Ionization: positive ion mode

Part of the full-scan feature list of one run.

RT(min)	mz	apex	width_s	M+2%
14.71	145.955	4.0e1	5	-
14.71	588.532	3.9e1	4	-
14.71	582.573	3.8e1	9	-
14.71	537.499	3.7e1	8	-
14.72	442.423	6.1e1	4	-
14.72	638.264	5.0e1	6	-
14.72	477.417	4.9e1	5	-
14.72	489.413	3.3e1	5	-
14.73	468.441	1.0e2	6	-
14.73	546.482	5.7e1	13	-
14.73	521.468	4.6e1	4	-
14.73	648.620	3.5e1	6	-
14.74	440.405	1.1e2	6	-
14.74	534.483	7.3e1	18	-
14.74	530.447	6.2e1	10	-
14.74	556.433	5.9e1	7	-
14.74	616.555	4.5e1	9	-
14.74	557.449	3.5e1	6	-
14.74	553.528	3.4e1	4	-
14.75	566.543	7.0e1	11	-
14.76	245.881	4.1e1	6	-
14.76	452.404	1.4e2	26	-
14.77	476.407	8.1e1	8	-
14.77	474.392	4.8e1	16	-
14.77	512.489	3.7e1	5	-
14.77	391.277	3.6e1	4	-
14.78	424.363	8.3e1	2	-
14.78	542.428	7.3e1	4	-
14.78	479.426	6.8e1	10	-
14.78	620.590	5.2e1	4	-
14.78	544.467	4.9e1	4	-
14.78	577.521	3.9e1	5	-
14.79	465.403	6.6e1	3	-
14.79	500.408	4.8e1	8	-
14.79	423.342	4.5e1	7	-
14.79	409.345	3.8e1	3	-
14.79	659.494	3.3e1	4	-
14.80	564.534	7.3e1	5	-
14.80	790.560	3.3e1	9	-
14.81	526.417	9.7e1	8	-
14.81	512.398	5.8e1	6	-
14.81	422.366	4.9e1	8	-
14.81	563.510	4.5e1	5	-
14.81	636.610	3.9e1	4	-
14.82	546.487	6.7e1	5	-
14.82	455.430	4.9e1	9	-
14.82	411.352	3.9e1	6	-
14.82	575.513	3.7e1	4	-
14.82	412.383	3.5e1	6	-
14.82	243.881	9.4e1	6	-
14.82	548.496	7.3e1	18	-
14.82	556.449	6.8e1	4	-
14.82	467.430	6.3e1	4	-
14.82	584.466	5.5e1	3	-
14.82	102.126	4.9e1	7	-
14.82	487.366	4.5e1	11	-
14.82	425.372	3.5e1	7	-
14.82	475.392	3.4e1	10	-
14.83	614.472	1.1e2	4	-
14.83	566.538	6.8e1	3	-
14.83	622.605	5.3e1	17	-
14.83	511.479	4.7e1	10	-
14.83	474.387	3.8e1	4	-
14.83	428.413	3.7e1	8	-
14.84	335.274	4.7e1	4	-
14.84	401.286	4.3e1	4	-
14.84	703.511	3.7e1	6	-
14.84	659.487	3.4e1	4	-
14.85	465.407	6.5e1	3	-
14.85	529.419	4.8e1	3	-
14.85	539.519	4.3e1	8	-
14.85	644.468	4.0e1	4	-
14.86	524.494	8.1e1	5	-
14.86	476.414	7.8e1	8	-
14.86	488.411	5.4e1	8	-
14.86	618.568	4.9e1	8	-
14.86	439.397	4.6e1	3	-
14.86	142.993	3.7e1	3	-
14.87	534.489	9.0e1	5	-
14.87	516.444	8.6e1	3	-
14.87	283.279	7.7e1	8	-
14.87	514.428	5.4e1	13	-
14.87	523.491	4.7e1	5	-
14.87	616.569	3.7e1	4	-
14.87	513.402	3.6e1	3	-
14.87	540.521	6.5e1	4	-
14.87	499.397	3.9e1	4	-
14.88	270.275	1.4e2	15	-
14.88	702.514	6.9e1	33	-
14.88	453.409	6.7e1	7	-
14.88	396.329	6.2e1	9	-
14.88	483.456	6.1e1	11	-
14.88	608.581	5.7e1	4	-
14.88	533.471	4.8e1	14	-
14.88	639.270	3.7e1	3	-
14.89	536.494	8.4e1	5	-
14.89	592.558	6.9e1	19	-
14.89	112.518	6.6e1	54	-
14.89	519.452	6.1e1	16	-
14.89	620.582	5.0e1	9	-
14.89	594.571	5.0e1	4	-
14.89	455.434	4.9e1	4	-
14.89	144.984	4.5e1	19	-
14.89	565.529	4.0e1	4	-
14.89	420.343	3.7e1	5	-
14.89	557.457	3.5e1	5	-
14.89	648.613	3.3e1	5	-
14.90	540.424	5.8e1	3	-
14.90	547.477	5.2e1	9	-
14.90	650.628	3.6e1	4	-
14.91	570.454	1.0e2	5	-
14.91	502.424	8.0e1	25	-
14.91	602.543	5.6e1	25	-
14.91	477.407	4.9e1	9	-
14.91	460.373	3.7e1	7	-
14.91	489.416	3.3e1	9	-
14.92	558.479	5.8e1	6	-
14.92	145.955	4.5e1	8	-
14.92	437.367	3.9e1	3	-
14.92	434.358	3.8e1	13	-
14.92	174.959	3.8e1	18	-
14.92	412.381	3.6e1	6	-
14.92	411.354	3.5e1	4	-
14.92	575.506	3.5e1	6	-
14.93	479.427	7.8e1	13	-
14.93	566.544	7.3e1	6	-
14.93	507.459	7.1e1	19	-
14.93	443.334	4.7e1	4	-
14.93	517.438	4.7e1	12	-
14.93	445.313	4.2e1	4	-
14.93	394.331	4.2e1	3	-
14.93	439.383	4.1e1	5	-
14.93	469.446	7.6e1	4	-
14.94	335.274	6.5e1	9	-
14.94	498.490	5.9e1	5	-
14.94	584.468	5.8e1	4	-
14.94	581.560	4.8e1	4	-
14.94	630.570	4.2e1	10	-
14.94	579.550	4.1e1	13	-
14.95	592.552	8.8e1	5	-
14.95	507.453	8.5e1	10	-
14.95	450.395	7.8e1	10	-
14.95	455.424	6.1e1	4	-
14.95	408.352	6.1e1	3	-
14.95	497.470	5.7e1	3	-
14.95	551.522	4.5e1	6	-
14.95	619.574	3.7e1	6	-
14.96	509.473	7.6e1	4	-
14.96	554.548	6.0e1	9	-
14.96	503.426	5.1e1	5	-
14.97	223.986	9.2e1	14	-
14.97	544.473	8.6e1	11	-
14.97	563.506	5.7e1	7	-
14.97	549.496	5.5e1	17	-
14.97	245.877	5.0e1	13	-
14.97	503.410	4.9e1	5	-
14.97	439.390	4.6e1	7	-
14.97	703.514	3.9e1	6	-
14.97	471.458	3.9e1	4	-
14.97	475.380	3.6e1	4	-
14.98	516.440	8.7e1	8	-
14.98	451.387	5.5e1	7	-
14.98	526.523	4.5e1	14	-
14.98	241.884	3.7e1	4	-
14.98	457.443	3.7e1	17	-
14.98	414.393	3.3e1	11	-
14.98	542.433	1.0e2	6	-
14.98	512.406	7.6e1	11	-
14.98	618.578	6.7e1	5	-
14.98	401.275	6.0e1	17	-
14.98	435.353	4.6e1	9	-
14.98	447.347	3.5e1	3	-
14.98	427.387	3.5e1	6	-
14.99	590.549	7.8e1	6	-
14.99	498.384	7.5e1	16	-
14.99	686.505	3.8e1	5	-
14.99	650.622	3.7e1	6	-
14.99	804.565	3.3e1	4	-
15.00	424.362	8.7e1	12	-
15.00	396.326	6.7e1	3	-
15.00	514.427	6.3e1	8	-
15.00	539.520	5.1e1	9	-
15.00	428.419	4.3e1	5	-
15.00	617.570	3.6e1	2	-
15.00	397.326	3.4e1	4	-
15.01	521.470	8.0e1	13	-
15.01	469.440	7.5e1	5	-
15.01	442.423	6.9e1	14	-
15.01	634.603	6.0e1	5	-
15.01	636.611	5.4e1	5	-
15.01	561.501	4.6e1	12	-
15.01	790.564	4.2e1	3	-
15.01	605.557	3.6e1	13	-
15.02	440.345	8.4e1	7	-
15.02	454.357	6.7e1	5	-
15.02	422.360	6.4e1	24	-
15.02	477.410	6.0e1	9	-
15.02	679.171	5.7e1	3	-
15.02	408.352	5.6e1	5	-
15.02	746.533	5.5e1	4	-
15.02	475.389	4.5e1	13	-
15.02	539.509	4.4e1	5	-
15.02	577.529	4.2e1	3	-
15.02	671.244	3.8e1	3	-
15.02	158.963	3.8e1	7	-
15.02	391.281	3.7e1	5	-
15.03	606.569	8.3e1	17	-
15.03	474.396	5.9e1	4	-
15.03	648.610	5.4e1	3	-
15.03	659.510	4.9e1	5	-
15.03	630.580	4.4e1	3	-
15.03	412.375	4.1e1	8	-
15.03	687.248	3.4e1	5	-
15.04	284.908	9.3e1	24	-
15.04	554.538	8.6e1	5	-
15.04	702.513	7.5e1	3	-
15.04	491.427	7.3e1	16	-
15.04	511.488	5.8e1	13	-
15.04	607.567	5.3e1	4	-
15.04	840.509	4.6e1	14	-
15.04	165.989	4.2e1	15	-
15.04	656.583	4.1e1	5	-
15.04	449.366	3.8e1	4	-
15.04	512.397	8.5e1	11	-
15.04	588.526	7.5e1	18	-
15.04	503.419	6.2e1	8	-
15.04	616.568	4.9e1	4	-
15.04	581.567	4.9e1	9	-
15.04	471.462	4.7e1	4	-
15.04	451.382	4.5e1	3	-
15.04	463.390	4.2e1	5	-
15.04	149.023	4.2e1	53	-
15.04	664.651	3.7e1	5	-
15.04	636.239	3.7e1	7	-
15.04	660.630	3.7e1	5	-
15.05	1241.481	1.1e2	10	-
15.05	576.527	1.0e2	21	-
15.05	677.168	1.0e2	11	-
15.05	606.578	8.6e1	6	-
15.05	516.435	8.6e1	5	-
15.05	455.419	7.4e1	5	-
15.05	444.439	3.9e1	9	-
15.05	485.473	3.9e1	5	-
15.05	671.249	3.8e1	3	-
15.06	493.448	9.8e1	6	-
15.06	558.486	8.1e1	9	-
15.06	545.470	6.2e1	3	-
15.06	624.622	5.4e1	3	-
15.06	654.244	4.6e1	6	-
15.07	223.986	1.1e2	7	-
15.07	476.406	9.5e1	27	-
15.07	422.365	6.3e1	3	-
15.07	571.451	6.2e1	3	-
15.07	557.456	6.0e1	6	-
15.07	421.343	4.6e1	28	-
15.07	500.412	4.3e1	6	-
15.07	761.464	3.8e1	5	-
15.07	644.239	3.7e1	6	-
15.07	510.377	3.5e1	3	-
15.07	655.239	3.4e1	4	-
15.08	797.496	1.4e2	9	-
15.08	556.444	9.6e1	13	-
15.08	529.416	8.6e1	9	-
15.08	608.578	8.0e1	5	-
15.08	571.460	7.7e1	4	-
15.08	531.454	5.5e1	6	-
15.08	434.360	5.0e1	7	-
15.08	459.340	4.1e1	4	-
15.08	597.445	3.8e1	5	-
15.09	622.604	9.3e1	17	-
15.09	986.569	8.6e1	11	-
15.09	467.422	7.4e1	8	-
15.09	605.560	5.0e1	11	-
15.09	141.957	5.0e1	8	-
15.09	1243.491	4.9e1	7	-
15.09	224.986	3.8e1	12	-
15.09	498.391	9.3e1	5	-
15.09	643.236	8.2e1	9	-
15.09	678.189	7.7e1	5	-
15.09	582.572	6.5e1	8	-
15.09	669.236	5.7e1	11	-
15.09	448.379	5.3e1	15	-
15.09	662.631	4.5e1	5	-
15.09	437.376	4.4e1	8	-
15.09	619.232	4.1e1	6	-
15.09	635.234	3.9e1	8	-
15.09	409.348	3.8e1	6	-
15.10	438.385	1.1e2	21	-
15.10	100.012	7.4e1	8	-
15.10	653.241	6.5e1	3	-
15.10	636.620	5.7e1	5	-
15.10	743.451	5.6e1	8	-
15.10	423.343	5.2e1	3	-
15.10	589.518	4.6e1	5	-
15.10	595.584	4.3e1	8	-
15.10	427.383	4.1e1	8	-
15.10	425.374	3.9e1	8	-
15.10	654.566	3.7e1	6	-
15.10	291.247	3.6e1	4	-
15.11	505.443	8.1e1	24	-
15.11	801.448	7.6e1	8	-
15.11	335.268	6.7e1	5	-
15.11	679.166	6.2e1	6	-
15.11	554.428	5.7e1	5	-
15.11	443.326	5.1e1	11	-
15.11	743.439	4.8e1	6	-
15.11	663.426	3.7e1	3	-
15.11	397.336	3.6e1	8	-
15.12	526.415	1.2e2	42	-
15.12	502.423	8.9e1	18	-
15.12	702.517	8.4e1	9	-
15.12	491.425	7.0e1	4	-
15.12	610.597	5.5e1	8	-
15.12	617.551	4.3e1	4	-
15.12	676.634	4.2e1	11	-
15.12	633.590	3.8e1	5	-
15.12	569.452	3.6e1	4	-
15.13	562.520	1.3e2	6	-
15.13	490.425	1.3e2	41	-
15.13	583.421	1.0e2	8	-
15.13	745.459	9.9e1	5	-
15.13	335.274	7.5e1	17	-
15.13	488.404	7.4e1	14	-
15.13	573.490	5.8e1	5	-
15.13	593.557	5.7e1	8	-
15.13	539.524	5.6e1	4	-
15.13	669.246	5.2e1	6	-
15.13	804.576	3.8e1	9	-
15.13	541.538	3.7e1	8	-
15.14	542.437	1.2e2	8	-
15.14	516.439	1.1e2	10	-
15.14	531.457	5.9e1	4	-
15.14	659.489	5.3e1	14	-
15.14	780.496	5.0e1	10	-
15.14	664.624	4.7e1	5	-
15.14	795.499	4.4e1	7	-
15.14	663.434	4.1e1	4	-
15.14	638.635	3.7e1	8	-
15.15	557.447	6.1e1	7	-
15.15	794.483	5.8e1	12	-
15.15	425.364	4.9e1	6	-
15.15	449.368	4.5e1	4	-
15.15	785.452	4.1e1	8	-
15.15	611.451	4.0e1	4	-
15.15	302.894	4.0e1	13	-
15.15	500.496	3.9e1	5	-
15.15	291.253	3.7e1	10	-
15.15	475.396	3.7e1	8	-
15.15	282.276	9.8e1	19	-
15.15	618.571	8.6e1	15	-
15.15	442.422	8.0e1	13	-
15.15	533.469	8.0e1	4	-
15.15	598.487	7.8e1	5	-
15.15	408.355	6.0e1	4	-
15.15	256.911	5.0e1	12	-
15.15	626.533	4.9e1	4	-
15.15	338.332	4.4e1	5	-
15.15	489.407	4.3e1	7	-
15.15	781.510	3.7e1	6	-
15.16	590.543	9.9e1	23	-
15.16	445.316	7.3e1	11	-
15.16	453.402	6.9e1	23	-
15.16	485.378	6.5e1	9	-
15.16	543.439	5.5e1	6	-
15.16	313.903	3.9e1	11	-
15.17	578.541	1.3e2	15	-
15.17	440.341	1.1e2	7	-
15.17	588.520	8.9e1	3	-
15.17	595.572	5.8e1	9	-
15.17	780.482	5.7e1	6	-
15.17	494.800	5.1e1	10	-
15.17	433.341	3.5e1	8	-
15.18	584.464	1.1e2	3	-
15.18	165.990	6.1e1	21	-
15.18	553.533	5.6e1	20	-
15.18	597.589	3.4e1	6	-
15.19	580.554	1.2e2	14	-
15.19	113.016	1.2e2	51	-
15.19	497.473	9.9e1	13	-
15.19	545.468	8.0e1	4	-
15.19	442.427	7.2e1	25	-
15.19	616.561	6.6e1	4	-
15.19	656.565	5.5e1	5	-
15.19	619.579	5.4e1	13	-
15.19	760.540	4.9e1	7	-
15.19	146.982	4.8e1	15	-
15.19	513.513	3.9e1	3	-
15.19	781.498	3.6e1	6	-
15.20	658.487	1.0e2	4	-
15.20	634.596	8.5e1	5	-
15.20	642.530	7.8e1	6	-
15.20	563.513	7.6e1	18	-
15.20	488.404	6.8e1	10	-
15.20	380.325	6.2e1	6	-
15.20	111.278	5.9e1	22	-
15.20	141.959	5.4e1	4	-
15.20	437.372	5.0e1	6	-
15.20	449.372	4.2e1	6	-
15.20	461.373	3.4e1	21	-
15.20	470.459	1.3e2	10	-
